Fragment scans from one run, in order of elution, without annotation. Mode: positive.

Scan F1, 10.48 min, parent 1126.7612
376.2591 1000; 377.2621 219; 394.2703 26; 751.5100 191

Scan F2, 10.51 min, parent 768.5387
376.2593 1000; 393.2852 355; 398.2411 679

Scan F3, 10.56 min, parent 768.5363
376.2592 1000; 393.2855 353; 398.2410 774

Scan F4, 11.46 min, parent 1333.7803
285.2424 323; 408.2505 201; 426.2610 1000; 851.5140 530; 1333.7782 29

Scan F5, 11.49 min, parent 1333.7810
285.2415 281; 408.2501 192; 426.2605 1000; 851.5140 526; 1333.7772 26

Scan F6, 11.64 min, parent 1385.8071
311.2574 1000; 452.2769 397; 903.5457 311; 1385.8062 26

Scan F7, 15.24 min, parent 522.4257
84.0809 52; 166.0859 1000; 439.3510 211

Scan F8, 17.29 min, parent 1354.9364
195.0044 35; 523.4732 155; 549.4879 1000; 690.5060 345; 1354.9377 308

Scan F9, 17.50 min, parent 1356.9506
280.2631 138; 495.4417 124; 519.4393 104; 523.4719 52; 549.4873 1000; 690.5065 320; 1356.9493 282

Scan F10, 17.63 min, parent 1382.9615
521.4556 1000; 549.4869 417; 690.5056 147; 1382.9623 139

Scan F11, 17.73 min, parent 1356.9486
254.2478 35; 521.4565 194; 523.4717 1000; 664.4889 260; 1356.9512 314

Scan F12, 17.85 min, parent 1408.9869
521.4558 444; 547.4723 463; 549.4869 1000; 575.5020 86; 690.5059 258; 716.5253 28; 1408.9800 352

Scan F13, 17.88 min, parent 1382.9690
254.2489 37; 523.4724 1000; 549.4884 382; 664.4896 266; 1382.9670 406

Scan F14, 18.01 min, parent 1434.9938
547.4709 1000; 575.5015 362; 716.5200 111; 719.4833 50; 1434.9934 105

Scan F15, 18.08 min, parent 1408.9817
280.2633 25; 547.4729 75; 549.4871 1000; 690.5053 267; 1408.9791 324

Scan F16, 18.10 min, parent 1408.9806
280.2641 23; 521.4574 59; 549.4877 1000; 690.5053 269; 1408.9807 319

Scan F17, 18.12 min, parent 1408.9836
280.2640 22; 549.4876 1000; 690.5061 241; 1408.9810 292

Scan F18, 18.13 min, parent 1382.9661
254.2483 45; 523.4722 1000; 549.4901 195; 664.4915 239; 1382.9677 320

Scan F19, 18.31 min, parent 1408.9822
280.2638 23; 549.4880 1000; 690.5069 240; 1408.9834 295

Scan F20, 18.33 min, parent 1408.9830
280.2644 29; 549.4876 1000; 690.5060 256; 1408.9791 314

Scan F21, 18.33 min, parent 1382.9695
254.2489 44; 523.4721 1000; 549.4884 239; 664.4897 205; 1382.9683 347

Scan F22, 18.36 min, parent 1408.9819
549.4869 1000; 690.5041 270; 1408.9825 317

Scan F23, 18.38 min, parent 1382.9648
254.2474 44; 523.4715 1000; 549.4861 233; 664.4899 246; 1382.9609 328

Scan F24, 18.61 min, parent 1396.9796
280.2641 42; 549.4871 1000; 575.5032 79; 690.5065 293; 1396.9800 393

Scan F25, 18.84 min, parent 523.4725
81.0700 102; 95.0858 198; 109.1012 97; 211.2058 27; 523.4724 1000

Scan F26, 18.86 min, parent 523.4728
81.0699 104; 95.0857 195; 109.1012 100; 123.1173 40; 523.4719 1000

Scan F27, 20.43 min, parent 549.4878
67.0548 51; 81.0699 142; 95.0854 200; 121.1012 94; 549.4866 1000

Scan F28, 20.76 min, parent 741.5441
107.0858 85; 135.1171 68; 173.1337 48; 197.0807 1000; 741.5466 162

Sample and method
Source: Pseudoalteromonas
Acquired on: impact II
Strain: Cnat-2-18
Extract: Lyophilized
Medium: broth
Data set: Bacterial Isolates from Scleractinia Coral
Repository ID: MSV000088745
